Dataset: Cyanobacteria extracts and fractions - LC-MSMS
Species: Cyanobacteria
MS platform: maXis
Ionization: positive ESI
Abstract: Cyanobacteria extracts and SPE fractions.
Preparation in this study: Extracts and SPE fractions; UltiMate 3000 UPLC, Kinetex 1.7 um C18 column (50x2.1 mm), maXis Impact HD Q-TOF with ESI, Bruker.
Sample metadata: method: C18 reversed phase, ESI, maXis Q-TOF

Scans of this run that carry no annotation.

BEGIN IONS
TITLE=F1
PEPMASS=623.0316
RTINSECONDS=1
623.032 999
540.004 877
477.984 325
558.014 283
475.989 188
455.982 187
393.963 182
415.965 124
413.970 117
331.944 103
541.006 90
351.951 71
289.929 61
457.979 50
353.947 44
478.985 41
269.922 40
373.957 39
290.915 38
END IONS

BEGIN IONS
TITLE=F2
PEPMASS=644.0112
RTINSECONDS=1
644.011 999
602.023 376
622.026 68
253.104 61
304.884 51
END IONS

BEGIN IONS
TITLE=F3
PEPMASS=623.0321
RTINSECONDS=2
623.032 999
540.004 828
477.985 316
558.015 283
393.964 197
475.990 183
455.982 151
415.966 109
331.943 104
413.971 94
541.006 85
351.951 67
289.930 55
353.947 48
457.977 46
290.914 41
395.959 37
478.983 36
END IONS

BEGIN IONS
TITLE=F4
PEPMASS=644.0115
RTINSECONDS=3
644.011 999
602.023 531
622.019 92
639.974 83
603.022 63
482.364 50
528.750 49
END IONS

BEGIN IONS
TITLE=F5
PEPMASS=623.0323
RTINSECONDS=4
623.032 999
540.003 777
477.985 312
558.015 274
393.963 164
475.989 155
455.982 133
413.970 110
415.965 98
541.007 94
331.943 91
351.951 73
457.978 45
353.946 40
289.930 39
329.947 35
END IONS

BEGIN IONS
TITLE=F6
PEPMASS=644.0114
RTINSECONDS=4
644.013 999
602.020 425
603.026 98
582.010 60
622.037 55
538.023 46
416.879 40
END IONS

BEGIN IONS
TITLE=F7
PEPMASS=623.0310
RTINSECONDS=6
623.031 999
540.003 878
477.985 323
558.015 277
393.963 209
475.989 198
455.982 183
413.970 136
415.965 114
541.007 104
331.944 99
351.950 73
289.931 63
457.979 51
353.947 48
290.915 47
395.959 42
478.984 39
329.947 39
END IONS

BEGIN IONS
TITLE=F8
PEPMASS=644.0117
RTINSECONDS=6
644.011 999
602.024 299
603.021 82
622.031 58
288.042 34
617.971 34
END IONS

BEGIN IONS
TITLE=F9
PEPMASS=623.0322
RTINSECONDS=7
623.032 999
540.004 875
477.985 318
558.015 257
393.963 207
475.988 201
455.983 164
413.971 117
541.007 113
331.943 107
415.965 102
351.951 76
289.930 64
457.979 52
269.923 42
373.957 41
395.958 39
353.947 39
333.939 38
END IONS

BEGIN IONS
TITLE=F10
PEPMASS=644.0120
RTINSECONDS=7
644.012 999
602.022 336
622.024 48
490.830 39
603.028 39
END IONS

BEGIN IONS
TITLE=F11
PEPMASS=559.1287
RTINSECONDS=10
559.129 999
446.513 50
225.982 41
286.993 41
END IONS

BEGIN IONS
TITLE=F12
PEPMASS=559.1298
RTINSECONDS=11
559.128 999
288.906 59
223.040 55
END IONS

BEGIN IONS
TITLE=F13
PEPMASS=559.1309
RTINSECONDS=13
559.131 999
220.914 33
END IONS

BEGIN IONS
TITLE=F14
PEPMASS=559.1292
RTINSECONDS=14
559.128 999
90.941 87
288.909 55
368.819 44
221.920 37
158.938 36
80.914 35
380.894 32
280.927 31
END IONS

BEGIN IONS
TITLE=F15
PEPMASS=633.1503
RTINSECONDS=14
633.147 999
330.758 57
310.753 48
631.174 43
END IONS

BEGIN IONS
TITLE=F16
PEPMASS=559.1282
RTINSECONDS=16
559.129 999
402.916 66
266.801 48
339.152 45
END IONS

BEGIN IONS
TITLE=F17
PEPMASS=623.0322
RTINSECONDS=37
623.031 999
540.004 906
477.985 333
558.015 301
393.963 230
475.989 210
455.983 198
413.970 131
415.966 120
541.008 106
331.944 94
351.952 78
289.930 63
457.979 53
373.954 43
478.983 40
311.936 40
395.960 39
290.915 38
287.934 38
353.948 37
END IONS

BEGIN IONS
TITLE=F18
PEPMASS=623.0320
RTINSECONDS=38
623.032 999
540.004 915
477.986 355
558.015 310
475.991 214
393.963 192
455.983 176
415.965 132
413.971 127
331.944 108
541.007 107
351.949 74
289.930 63
457.979 61
269.923 52
353.946 48
125.963 46
290.914 41
478.984 41
395.959 40
329.948 39
333.939 37
END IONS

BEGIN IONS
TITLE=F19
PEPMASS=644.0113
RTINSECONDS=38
644.013 999
602.019 357
582.017 89
622.025 58
603.033 54
540.007 52
519.999 40
542.998 38
264.927 37
END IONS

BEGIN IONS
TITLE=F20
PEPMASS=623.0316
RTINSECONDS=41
623.032 999
540.004 832
477.985 298
558.015 276
393.963 182
475.990 162
455.983 150
413.971 118
415.965 111
331.944 98
541.008 77
289.930 67
351.950 67
457.977 49
395.960 39
269.921 38
353.947 36
287.934 35
END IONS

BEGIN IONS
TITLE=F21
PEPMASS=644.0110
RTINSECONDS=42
644.008 999
602.021 374
622.025 91
603.030 67
518.006 50
END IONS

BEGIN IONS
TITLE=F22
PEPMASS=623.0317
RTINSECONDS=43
623.032 999
540.004 891
477.986 323
558.015 293
393.963 219
475.989 189
455.982 158
415.966 125
413.970 117
331.944 100
541.008 94
289.930 64
457.979 64
351.951 62
353.945 44
269.922 43
291.927 41
478.984 40
290.915 40
125.963 39
333.939 37
END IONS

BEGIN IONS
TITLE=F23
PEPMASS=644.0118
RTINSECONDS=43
644.012 999
602.024 373
622.032 56
288.040 40
439.039 37
END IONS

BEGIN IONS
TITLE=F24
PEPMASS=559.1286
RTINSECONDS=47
559.127 999
330.895 55
474.842 44
END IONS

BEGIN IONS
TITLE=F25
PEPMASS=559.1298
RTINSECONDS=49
559.128 999
288.907 70
220.920 69
482.798 52
357.065 48
494.163 43
END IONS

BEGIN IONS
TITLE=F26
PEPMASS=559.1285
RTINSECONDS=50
559.128 999
320.855 49
223.049 47
END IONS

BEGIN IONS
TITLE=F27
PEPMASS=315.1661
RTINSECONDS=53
163.049 999
177.066 328
145.076 232
173.109 200
169.076 125
119.057 116
183.095 109
147.092 105
161.072 105
164.048 105
133.072 96
93.037 77
121.039 77
149.072 72
161.108 72
175.089 71
197.117 70
105.040 68
84.924 65
185.109 65
107.054 64
135.052 64
END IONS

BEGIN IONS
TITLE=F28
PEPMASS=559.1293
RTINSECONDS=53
559.129 999
188.898 55
420.183 53
207.071 53
355.059 51
END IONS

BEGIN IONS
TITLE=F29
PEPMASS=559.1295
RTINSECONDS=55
559.129 999
220.918 54
464.874 36
END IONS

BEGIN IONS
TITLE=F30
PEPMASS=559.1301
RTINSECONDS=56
559.129 999
239.080 38
END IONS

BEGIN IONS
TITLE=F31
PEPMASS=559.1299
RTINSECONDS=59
559.130 999
465.156 45
453.052 39
150.030 35
END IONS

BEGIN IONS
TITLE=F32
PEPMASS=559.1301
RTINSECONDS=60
559.130 999
458.770 50
END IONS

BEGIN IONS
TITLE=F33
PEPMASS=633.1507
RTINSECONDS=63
633.149 999
631.165 123
355.060 59
END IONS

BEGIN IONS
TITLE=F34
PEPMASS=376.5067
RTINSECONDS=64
163.049 999
177.066 403
207.079 281
239.110 248
130.975 111
148.986 85
209.096 65
164.050 56
240.113 50
339.187 32
223.053 30
310.905 28
165.063 28
334.009 26
283.138 26
333.012 25
285.161 25
178.070 25
179.080 24
331.197 24
242.933 24
269.112 24
END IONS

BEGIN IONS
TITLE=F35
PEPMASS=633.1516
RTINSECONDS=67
633.151 999
622.024 61
357.059 59
362.103 44
END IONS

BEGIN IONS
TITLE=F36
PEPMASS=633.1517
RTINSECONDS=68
633.151 999
318.932 53
491.990 38
END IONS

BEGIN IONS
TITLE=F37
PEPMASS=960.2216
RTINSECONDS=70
644.010 999
339.182 541
341.198 205
645.008 144
622.034 127
357.189 83
343.213 60
340.184 54
167.041 45
END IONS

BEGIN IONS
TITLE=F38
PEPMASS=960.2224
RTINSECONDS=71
644.011 999
339.182 710
341.197 358
340.189 196
357.194 180
299.049 90
167.032 69
622.025 67
342.203 65
645.007 65
701.773 48
END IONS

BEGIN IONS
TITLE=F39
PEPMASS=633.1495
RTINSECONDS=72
633.149 999
622.030 64
547.459 53
340.952 47
END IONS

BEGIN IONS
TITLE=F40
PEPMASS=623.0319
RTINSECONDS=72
623.032 999
540.004 863
477.985 324
558.015 283
393.963 206
475.989 202
455.982 162
413.970 121
415.966 121
541.006 105
331.943 90
351.950 72
289.929 56
457.977 53
373.956 39
287.934 39
478.985 38
END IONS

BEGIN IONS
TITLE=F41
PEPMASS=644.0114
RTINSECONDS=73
644.011 999
602.028 280
622.026 121
603.032 88
320.899 62
562.005 58
END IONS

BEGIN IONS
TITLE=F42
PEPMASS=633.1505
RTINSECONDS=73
633.152 999
622.036 74
223.047 64
631.156 57
504.246 54
378.819 53
END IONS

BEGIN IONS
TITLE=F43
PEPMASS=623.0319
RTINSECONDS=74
623.032 999
540.004 903
477.986 330
558.016 286
393.964 210
475.989 194
455.983 178
413.970 119
415.966 107
331.943 91
541.007 87
351.950 74
457.979 54
353.945 51
289.931 51
269.923 43
333.938 39
373.955 37
END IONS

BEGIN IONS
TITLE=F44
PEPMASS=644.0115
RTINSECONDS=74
644.008 999
602.024 298
622.036 135
603.025 62
336.860 52
END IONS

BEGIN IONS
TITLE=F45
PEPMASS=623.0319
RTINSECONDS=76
623.032 999
540.004 917
477.985 373
558.015 310
393.963 198
475.989 190
455.982 153
413.970 130
415.967 127
541.007 110
331.943 106
351.950 75
457.977 62
289.930 61
269.923 41
478.984 39
353.946 39
END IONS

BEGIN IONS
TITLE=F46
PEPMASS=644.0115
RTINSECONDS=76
644.012 999
602.027 409
214.901 68
622.026 67
540.007 56
436.858 55
582.005 53
246.916 40
292.967 40
471.082 40
END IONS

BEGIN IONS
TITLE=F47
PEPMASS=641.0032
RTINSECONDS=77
602.021 999
622.024 272
603.021 186
638.141 149
288.998 141
582.020 130
623.032 113
487.898 111
399.215 110
500.015 106
END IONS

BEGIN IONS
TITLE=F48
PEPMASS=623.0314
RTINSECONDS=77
623.032 999
540.004 913
477.986 327
558.016 293
393.964 200
475.989 193
455.983 186
413.971 132
415.965 117
331.943 100
541.006 89
351.951 86
289.930 62
457.980 57
353.947 50
373.955 42
287.934 39
395.959 39
END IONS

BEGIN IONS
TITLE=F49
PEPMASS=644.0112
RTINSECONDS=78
644.008 999
602.021 452
603.024 102
637.965 69
581.994 66
494.926 55
519.003 50
309.981 48
369.403 47
END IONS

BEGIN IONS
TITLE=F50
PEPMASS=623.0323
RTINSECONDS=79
623.032 999
540.004 854
477.985 354
558.016 288
393.964 221
475.989 183
455.982 171
413.970 128
415.966 122
331.943 121
541.007 93
351.951 74
457.978 62
289.929 55
353.945 47
478.986 38
287.933 37
559.018 37
END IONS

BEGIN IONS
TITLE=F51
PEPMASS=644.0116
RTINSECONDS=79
644.013 999
602.015 443
622.030 121
582.015 64
432.951 49
562.241 45
END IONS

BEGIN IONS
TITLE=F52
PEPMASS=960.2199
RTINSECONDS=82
644.011 999
339.184 770
341.198 245
340.188 179
645.015 179
342.201 105
359.023 88
622.026 82
343.219 75
958.274 75
357.194 69
957.290 52
850.308 51
643.723 50
END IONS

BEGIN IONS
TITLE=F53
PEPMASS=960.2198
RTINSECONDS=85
644.012 999
339.183 670
341.196 205
340.186 154
357.203 142
622.033 116
645.015 90
342.199 70
343.211 49
579.441 44
339.277 44
216.911 41
END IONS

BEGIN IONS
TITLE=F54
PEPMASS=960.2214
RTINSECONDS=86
644.010 999
339.183 795
341.197 447
357.196 221
340.184 164
645.031 91
622.032 89
342.207 80
343.209 75
646.013 57
147.039 55
END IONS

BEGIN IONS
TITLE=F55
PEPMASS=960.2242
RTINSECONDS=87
644.007 999
339.182 414
341.197 291
645.009 205
340.189 175
622.027 124
357.195 58
958.271 43
END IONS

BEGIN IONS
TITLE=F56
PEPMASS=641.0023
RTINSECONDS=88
602.018 999
641.003 438
622.030 237
538.002 103
END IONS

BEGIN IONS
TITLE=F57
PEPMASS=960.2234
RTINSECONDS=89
644.012 999
339.185 505
341.198 310
357.196 231
645.016 198
340.189 177
622.031 87
342.206 78
572.006 59
343.206 57
958.267 56
957.259 55
END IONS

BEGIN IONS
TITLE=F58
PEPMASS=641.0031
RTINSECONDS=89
602.021 999
603.027 202
640.998 129
562.013 127
518.007 114
622.032 103
277.980 99
582.017 93
539.992 92
370.374 81
484.903 81
END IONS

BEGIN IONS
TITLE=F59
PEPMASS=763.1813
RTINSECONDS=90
763.183 999
140.041 183
301.051 161
739.974 124
695.965 115
360.022 86
299.049 85
705.977 74
239.082 63
300.045 63
622.028 62
225.026 61
677.981 56
167.033 56
721.954 56
602.009 54
417.034 51
643.994 48
358.062 46
505.101 44
END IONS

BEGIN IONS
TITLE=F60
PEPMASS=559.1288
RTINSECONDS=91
559.130 999
END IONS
